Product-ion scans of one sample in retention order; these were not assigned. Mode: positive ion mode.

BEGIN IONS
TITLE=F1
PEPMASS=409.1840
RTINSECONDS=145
99.043 17
101.057 18
147.110 16
209.115 15
231.155 19
233.099 18
235.088 16
239.083 15
242.003 16
249.073 14
285.773 18
345.085 15
349.367 17
359.236 14
365.153 17
365.207 17
407.240 19
409.189 100
END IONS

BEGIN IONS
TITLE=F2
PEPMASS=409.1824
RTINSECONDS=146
101.093 12
167.029 13
189.058 15
210.082 15
227.138 14
229.113 17
245.086 20
249.108 16
257.103 15
324.160 15
333.104 11
343.270 15
348.012 17
351.287 14
372.181 15
380.701 12
407.192 17
409.182 100
END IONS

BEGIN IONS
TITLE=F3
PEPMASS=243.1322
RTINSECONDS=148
80.947 16
84.046 34
110.066 21
129.069 19
132.101 29
133.097 20
175.973 31
177.980 16
179.106 18
183.003 17
197.127 23
203.138 14
209.149 18
224.077 16
225.069 17
225.129 26
234.211 16
243.133 100
END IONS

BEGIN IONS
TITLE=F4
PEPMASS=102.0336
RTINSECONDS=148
79.016 39
84.956 42
88.021 80
91.035 49
97.028 100
100.009 70
END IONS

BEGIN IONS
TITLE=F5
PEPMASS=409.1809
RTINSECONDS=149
120.076 23
159.096 26
185.096 22
194.123 22
204.066 23
209.123 21
213.045 22
243.136 26
249.051 21
249.078 33
267.157 22
279.115 27
293.977 24
295.250 25
297.862 26
298.112 21
323.230 27
409.184 100
END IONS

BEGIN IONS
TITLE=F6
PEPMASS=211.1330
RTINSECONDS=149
99.045 50
105.924 5
130.090 78
135.075 48
151.074 45
151.091 42
153.084 34
168.945 34
169.124 100
169.953 51
173.993 66
175.090 41
188.072 34
190.026 45
190.858 44
193.089 21
195.121 33
203.028 41
END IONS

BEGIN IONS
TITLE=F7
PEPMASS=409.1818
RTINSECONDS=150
130.047 28
158.981 28
172.094 32
188.913 34
195.133 33
201.056 42
205.018 37
209.074 32
210.154 28
213.019 43
222.129 37
231.016 32
242.049 31
278.158 43
345.073 27
355.213 34
407.188 26
409.181 100
END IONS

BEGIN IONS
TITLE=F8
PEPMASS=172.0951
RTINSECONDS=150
86.058 28
87.043 45
99.116 40
107.092 47
130.008 24
131.069 36
133.052 12
143.070 36
150.013 49
153.089 45
153.123 29
169.000 40
172.094 100
END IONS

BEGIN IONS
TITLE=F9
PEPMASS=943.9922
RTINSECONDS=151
137.064 29
283.148 27
291.087 28
343.145 29
391.128 29
423.132 30
457.214 29
562.084 33
599.992 30
605.214 30
613.118 32
666.584 28
759.553 28
789.984 31
828.841 28
840.869 30
850.082 43
943.993 100
END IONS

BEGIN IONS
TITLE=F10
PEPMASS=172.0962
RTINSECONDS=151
87.045 69
109.956 27
130.006 48
130.962 25
131.933 20
134.932 30
137.095 45
148.977 56
149.937 37
151.042 42
153.089 38
154.121 50
155.112 61
167.960 50
172.098 100
END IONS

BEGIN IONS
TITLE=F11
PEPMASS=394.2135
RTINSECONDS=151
85.026 84
125.060 62
148.064 77
183.081 57
196.120 51
209.083 72
213.150 57
254.109 62
260.021 63
267.079 68
332.147 58
333.216 77
335.117 63
364.349 68
368.142 56
373.102 49
376.311 56
394.212 100
END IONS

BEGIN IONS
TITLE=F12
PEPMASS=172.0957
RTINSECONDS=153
86.061 33
89.942 28
90.900 35
113.963 24
125.096 35
136.084 11
148.979 28
163.085 29
167.952 18
172.096 100
END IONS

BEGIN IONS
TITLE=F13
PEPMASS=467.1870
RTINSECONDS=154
155.075 8
177.090 10
199.053 9
203.844 11
223.131 8
227.107 10
234.120 10
261.002 12
269.132 8
287.159 11
323.093 8
330.171 13
337.095 12
420.235 13
427.762 10
438.823 11
449.169 10
467.186 100
END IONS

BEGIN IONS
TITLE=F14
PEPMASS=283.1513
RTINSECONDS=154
83.089 18
109.109 23
123.083 25
149.059 25
149.096 17
172.052 20
187.059 18
208.104 20
223.096 17
225.103 18
227.068 21
233.072 17
240.909 19
247.128 31
251.078 20
260.084 25
266.144 18
283.151 100
END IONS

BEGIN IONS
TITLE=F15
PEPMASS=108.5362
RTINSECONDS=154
86.006 20
86.503 16
90.531 19
90.946 16
96.316 3
97.027 15
97.514 14
98.511 100
98.526 18
106.516 15
END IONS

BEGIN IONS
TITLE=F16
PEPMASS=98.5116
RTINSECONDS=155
88.023 100
97.008 74
END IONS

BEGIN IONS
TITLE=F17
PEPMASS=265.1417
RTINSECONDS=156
95.085 73
111.046 100
123.078 54
142.073 58
143.992 84
144.952 70
149.098 66
160.091 49
175.074 80
187.111 50
191.031 85
191.105 74
220.095 59
225.111 66
230.116 65
237.040 49
237.080 66
247.132 86
END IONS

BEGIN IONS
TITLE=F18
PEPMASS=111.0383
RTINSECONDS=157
88.022 100
96.016 35
99.014 69
100.032 31
105.014 37
END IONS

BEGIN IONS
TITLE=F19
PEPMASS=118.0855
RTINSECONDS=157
98.952 22
118.086 100
END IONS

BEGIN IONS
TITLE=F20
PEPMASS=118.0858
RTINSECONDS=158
100.947 21
118.085 100
END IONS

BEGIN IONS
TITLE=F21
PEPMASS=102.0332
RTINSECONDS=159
79.019 35
84.958 29
88.023 100
88.042 52
97.029 41
100.032 67
END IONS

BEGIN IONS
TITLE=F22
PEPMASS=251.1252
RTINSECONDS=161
97.991 82
123.078 43
124.985 82
131.071 86
132.058 95
152.941 85
158.993 46
177.074 68
181.059 100
185.112 52
186.120 45
192.062 18
205.047 51
209.064 91
229.020 66
232.126 97
233.005 65
233.190 74
END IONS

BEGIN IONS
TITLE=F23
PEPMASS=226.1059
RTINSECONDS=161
83.085 38
95.083 24
101.059 48
113.958 32
130.083 43
130.964 39
139.073 30
141.955 30
149.059 49
151.078 36
163.995 44
165.097 43
166.046 39
167.067 28
181.051 44
207.113 33
209.074 56
226.106 100
END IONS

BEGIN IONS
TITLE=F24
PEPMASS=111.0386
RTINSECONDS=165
79.016 64
81.022 26
87.005 50
91.056 56
96.011 15
97.030 98
99.015 100
111.040 44
END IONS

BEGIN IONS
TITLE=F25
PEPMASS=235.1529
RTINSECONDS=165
83.085 34
97.099 52
125.094 76
143.105 100
143.124 41
148.085 33
155.068 25
189.087 27
201.087 23
207.099 43
213.060 49
216.091 49
216.966 30
217.139 64
217.954 29
219.104 86
222.141 26
228.978 28
END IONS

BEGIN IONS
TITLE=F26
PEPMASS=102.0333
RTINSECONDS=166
79.018 100
83.084 51
88.023 95
97.027 62
100.044 49
END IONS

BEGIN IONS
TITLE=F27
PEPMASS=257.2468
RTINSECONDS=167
89.064 85
125.091 67
129.051 100
133.081 75
161.038 78
176.004 61
177.119 69
197.020 67
197.072 82
213.019 69
215.037 87
221.117 66
229.053 61
234.047 69
235.082 85
235.998 70
240.147 48
255.016 58
END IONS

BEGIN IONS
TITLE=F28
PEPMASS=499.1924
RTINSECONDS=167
133.081 14
151.040 16
171.115 17
175.080 14
227.126 14
235.082 16
243.092 15
255.119 15
257.137 16
281.138 16
349.199 15
360.044 14
367.163 18
384.099 15
495.757 18
496.784 21
497.201 15
499.188 100
END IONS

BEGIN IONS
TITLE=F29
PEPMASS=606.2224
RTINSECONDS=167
222.058 18
233.066 16
249.117 18
265.068 28
297.155 20
315.108 22
323.146 19
324.081 17
337.187 19
355.176 16
365.143 22
379.043 17
447.082 19
467.112 19
542.011 22
563.065 20
576.198 17
606.223 100
END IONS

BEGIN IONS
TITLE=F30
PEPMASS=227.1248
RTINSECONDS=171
123.078 12
127.074 7
133.038 14
139.082 21
147.078 15
149.130 20
158.080 18
165.158 15
169.051 18
171.029 15
181.053 23
185.984 10
191.140 14
195.071 21
209.149 36
210.159 13
215.099 21
227.127 100
END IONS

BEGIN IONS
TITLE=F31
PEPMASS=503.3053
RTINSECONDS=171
84.087 32
89.061 45
127.078 33
131.071 35
133.084 75
135.098 35
136.072 39
139.073 40
161.126 40
177.114 100
212.031 38
346.970 32
354.030 32
354.228 31
359.241 35
373.897 40
442.132 34
503.312 54
END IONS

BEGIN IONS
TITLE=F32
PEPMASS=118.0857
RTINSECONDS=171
100.026 18
118.087 100
END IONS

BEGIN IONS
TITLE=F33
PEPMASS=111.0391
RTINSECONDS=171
79.019 81
87.003 77
90.008 52
91.027 92
96.008 76
97.028 100
99.016 94
100.126 58
102.085 32
111.040 80
END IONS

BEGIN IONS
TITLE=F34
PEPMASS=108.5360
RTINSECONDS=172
86.008 56
87.002 100
89.968 27
96.007 47
98.015 82
END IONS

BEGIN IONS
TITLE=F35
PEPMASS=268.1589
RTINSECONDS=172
83.018 60
125.094 57
126.094 68
139.968 54
147.115 39
161.093 39
163.093 55
176.083 41
186.115 96
208.135 65
209.146 44
211.025 77
220.904 55
225.803 67
226.958 64
249.112 100
250.078 54
268.157 78
END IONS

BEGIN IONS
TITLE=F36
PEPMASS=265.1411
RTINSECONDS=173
87.047 23
93.068 27
99.045 31
143.087 31
151.113 26
169.082 24
169.121 26
188.078 23
192.873 27
204.077 29
213.097 25
223.078 23
234.132 26
247.132 31
248.108 36
249.105 25
249.148 26
265.138 100
END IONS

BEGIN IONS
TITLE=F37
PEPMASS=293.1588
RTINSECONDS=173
81.070 56
82.023 52
95.011 44
149.096 49
173.114 55
187.146 51
191.003 42
206.153 39
217.048 44
231.028 39
233.075 38
248.174 39
253.089 40
263.191 62
266.053 54
272.033 46
275.150 100
277.178 43
END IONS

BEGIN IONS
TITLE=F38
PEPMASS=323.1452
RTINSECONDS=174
111.080 20
149.101 43
151.100 31
172.058 23
181.005 42
219.100 29
221.126 17
233.072 20
239.027 17
249.114 39
263.053 21
291.100 31
299.951 17
302.110 33
305.235 29
307.044 16
321.132 24
323.149 100
END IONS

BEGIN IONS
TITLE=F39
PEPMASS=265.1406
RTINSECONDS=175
87.955 19
93.070 18
99.039 18
135.079 16
151.034 17
156.052 13
159.075 19
165.120 21
171.078 21
173.089 16
175.043 17
193.075 18
212.915 13
215.075 17
247.138 16
249.108 52
249.164 13
265.138 100
END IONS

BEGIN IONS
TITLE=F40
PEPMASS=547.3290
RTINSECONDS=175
89.061 76
115.955 37
134.092 42
177.114 63
181.047 31
202.120 39
229.920 30
295.123 31
323.147 36
387.065 34
416.247 35
431.145 37
460.297 34
525.933 31
526.985 42
528.119 42
545.202 100
547.324 59
END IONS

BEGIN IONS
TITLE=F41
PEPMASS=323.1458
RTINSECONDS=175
86.864 45
87.043 31
109.099 28
137.064 28
140.048 31
142.028 43
176.075 42
181.044 37
195.094 44
216.960 29
275.150 31
280.065 25
281.064 32
293.081 26
309.217 33
319.189 37
321.128 80
323.147 100
END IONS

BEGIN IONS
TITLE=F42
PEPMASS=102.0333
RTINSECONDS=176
79.015 91
88.023 100
89.026 8
91.029 39
97.025 56
100.024 47
END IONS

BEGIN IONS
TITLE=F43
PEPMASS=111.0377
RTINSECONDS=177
79.019 49
87.003 44
88.031 35
97.029 100
99.012 100
100.034 50
111.040 60
END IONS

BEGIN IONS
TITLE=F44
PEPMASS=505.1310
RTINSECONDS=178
107.092 23
133.101 40
137.097 23
193.089 24
204.074 20
209.153 37
239.037 24
265.141 37
279.121 26
295.096 23
335.015 24
350.862 20
353.062 21
444.032 20
456.097 22
489.228 20
490.275 25
505.132 100
END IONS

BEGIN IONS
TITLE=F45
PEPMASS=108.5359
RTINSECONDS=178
84.882 64
87.003 100
90.946 28
96.010 76
97.029 94
END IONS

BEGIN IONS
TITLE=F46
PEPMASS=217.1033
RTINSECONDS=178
99.051 44
99.078 30
105.073 36
153.091 36
157.067 18
157.084 15
157.127 40
158.087 35
166.025 37
172.979 38
172.998 31
173.126 29
183.092 12
194.977 25
198.001 14
201.089 35
205.922 27
217.103 100
END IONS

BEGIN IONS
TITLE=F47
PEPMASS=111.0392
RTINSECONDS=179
77.998 34
87.003 100
87.058 7
88.020 30
97.029 35
99.017 39
99.074 29
111.042 29
END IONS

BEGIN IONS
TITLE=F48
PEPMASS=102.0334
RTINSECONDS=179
79.016 57
82.012 19
84.957 12
84.971 6
88.021 100
97.029 30
100.038 4
END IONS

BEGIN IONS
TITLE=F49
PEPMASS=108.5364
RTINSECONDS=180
87.001 80
96.010 76
97.021 47
99.013 100
END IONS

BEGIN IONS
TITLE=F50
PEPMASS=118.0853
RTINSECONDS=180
113.963 19
118.086 100
END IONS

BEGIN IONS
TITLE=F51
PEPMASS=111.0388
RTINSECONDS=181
87.004 76
88.024 65
93.035 40
96.010 47
97.029 45
97.061 43
99.014 100
END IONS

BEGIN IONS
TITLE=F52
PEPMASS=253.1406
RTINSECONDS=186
90.999 12
109.063 15
150.132 12
151.100 19
164.023 15
172.099 12
173.105 16
174.967 13
177.095 13
187.998 11
193.042 18
195.005 14
198.981 11
229.999 17
235.131 11
237.113 16
239.024 16
253.140 100
END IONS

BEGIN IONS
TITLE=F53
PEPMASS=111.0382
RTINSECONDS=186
79.019 100
87.004 92
88.024 68
END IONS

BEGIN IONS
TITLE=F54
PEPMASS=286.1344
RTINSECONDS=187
102.097 66
111.084 60
123.109 73
129.053 86
143.068 62
145.075 52
149.135 59
161.078 70
165.107 53
201.055 80
221.052 67
223.910 49
228.112 72
231.143 76
246.142 49
267.163 89
267.280 62
286.131 100
END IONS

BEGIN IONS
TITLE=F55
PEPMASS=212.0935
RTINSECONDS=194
83.087 51
88.078 38
130.087 45
131.087 26
143.997 34
149.954 39
152.040 48
152.057 46
164.984 18
165.092 49
167.069 36
167.108 33
175.038 30
179.087 43
183.124 25
194.946 36
195.113 36
212.093 100
END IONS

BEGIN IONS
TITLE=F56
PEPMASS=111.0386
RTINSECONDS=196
79.020 68
87.006 48
88.023 28
89.109 34
96.006 14
97.029 66
97.893 15
99.011 100
99.947 21
100.032 9
105.890 20
108.017 39
109.053 45
111.042 30
END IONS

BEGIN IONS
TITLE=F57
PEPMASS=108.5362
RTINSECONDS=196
87.005 100
89.940 77
97.027 83
97.991 56
END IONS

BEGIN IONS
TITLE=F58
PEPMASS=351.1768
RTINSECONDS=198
101.059 35
109.061 27
120.082 31
144.068 30
157.097 31
165.084 44
185.954 25
217.127 26
265.143 25
279.058 29
289.083 26
293.132 28
301.058 28
307.086 24
335.182 34
349.107 26
349.167 24
351.174 100
END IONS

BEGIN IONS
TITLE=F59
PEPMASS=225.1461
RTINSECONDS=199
90.972 21
109.063 22
116.975 22
125.096 24
127.116 31
135.082 25
141.955 24
158.080 32
161.970 23
162.137 19
173.131 30
179.082 24
184.064 27
184.983 19
191.999 19
200.968 23
207.136 27
225.143 100
END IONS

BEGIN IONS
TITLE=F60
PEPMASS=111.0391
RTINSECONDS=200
79.014 41
87.002 100
88.021 55
91.027 50
92.936 30
93.018 23
96.012 55
97.027 95
99.015 57
END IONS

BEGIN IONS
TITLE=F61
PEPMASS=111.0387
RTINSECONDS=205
87.003 35
88.023 100
91.024 24
96.008 24
97.023 20
99.011 54
100.082 8
END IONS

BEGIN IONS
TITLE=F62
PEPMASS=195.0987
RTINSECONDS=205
81.962 22
133.086 18
135.026 31
135.116 30
135.926 35
136.929 26
154.121 28
155.100 26
159.114 27
161.109 27
170.975 24
176.978 31
177.126 36
193.056 46
195.095 100
END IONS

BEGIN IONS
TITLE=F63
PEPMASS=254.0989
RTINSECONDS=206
85.098 64
95.087 79
97.094 48
109.101 44
129.056 70
139.017 67
140.995 45
172.099 88
173.066 82
180.055 73
189.129 55
194.054 63
195.105 63
195.135 47
195.911 45
209.039 47
237.221 52
239.152 100
END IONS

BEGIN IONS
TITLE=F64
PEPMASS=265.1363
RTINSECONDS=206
114.094 100
182.061 83
189.093 90
191.988 85
197.109 62
204.919 83
205.133 70
219.091 85
223.102 70
232.159 93
241.036 68
243.018 67
247.054 84
249.067 51
249.149 77
255.041 81
259.057 99
265.139 96
END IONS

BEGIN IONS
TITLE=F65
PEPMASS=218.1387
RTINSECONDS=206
109.101 66
113.096 92
133.063 100
150.956 61
151.037 60
156.112 81
158.893 86
161.098 64
171.097 81
175.069 31
196.070 29
201.114 41
207.050 59
215.843 21
218.136 68
END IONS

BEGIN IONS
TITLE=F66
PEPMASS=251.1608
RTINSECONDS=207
117.091 22
131.085 18
137.095 24
143.099 19
165.128 15
165.156 14
193.009 12
194.035 17
207.204 19
211.010 18
211.135 15
212.098 16
216.910 17
224.163 16
232.177 16
247.091 20
248.080 28
251.163 100
END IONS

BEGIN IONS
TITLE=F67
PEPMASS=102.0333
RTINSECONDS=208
79.018 36
84.957 35
88.023 100
97.027 46
100.031 47
END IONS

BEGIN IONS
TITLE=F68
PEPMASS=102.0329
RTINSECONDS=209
79.017 63
84.957 22
88.023 63
97.028 100
100.035 35
END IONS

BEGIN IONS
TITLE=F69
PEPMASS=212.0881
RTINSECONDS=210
93.070 19
107.084 38
108.077 29
128.057 16
130.084 67
131.087 27
131.935 37
149.058 65
153.096 28
157.034 33
163.078 35
166.987 29
167.103 31
175.109 26
195.122 75
196.134 17
201.090 56
212.090 100
END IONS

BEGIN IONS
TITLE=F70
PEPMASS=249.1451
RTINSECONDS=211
115.111 12
135.098 20
175.069 19
175.114 13
177.090 18
191.020 17
204.143 18
207.136 15
209.949 11
214.146 14
219.209 13
230.110 20
239.877 26
247.085 5
249.144 100
END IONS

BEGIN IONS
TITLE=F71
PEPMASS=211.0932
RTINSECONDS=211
127.089 63
133.097 79
135.963 65
144.064 88
149.098 68
149.130 97
175.025 85
192.126 100
193.100 19
194.936 56
195.099 61
195.119 78
199.054 72
END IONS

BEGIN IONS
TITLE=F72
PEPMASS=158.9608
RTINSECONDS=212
80.957 100
106.991 55
110.904 65
116.108 18
117.957 81
130.966 56
131.976 64
135.977 67
143.070 77
146.958 58
149.983 100
END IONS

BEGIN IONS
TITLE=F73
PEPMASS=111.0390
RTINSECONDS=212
78.008 28
87.004 64
88.022 98
89.041 45
91.023 45
96.004 10
97.029 46
98.942 32
99.011 100
100.035 39
100.851 12
END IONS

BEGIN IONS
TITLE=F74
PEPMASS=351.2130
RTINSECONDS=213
115.041 32
129.103 23
131.082 27
158.035 19
223.061 22
231.101 26
235.092 19
235.766 25
259.097 24
289.073 22
290.104 17
293.137 27
315.221 25
331.220 25
333.166 17
333.256 20
349.165 18
351.211 100
END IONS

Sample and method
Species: Homo sapiens
Instrument: maXis
Sample: clinical group: healthy; time: week 0; method: C18 positive ESI, maXis Q-TOF; material: skin swab, Foot; treatment: personal products before study
Project: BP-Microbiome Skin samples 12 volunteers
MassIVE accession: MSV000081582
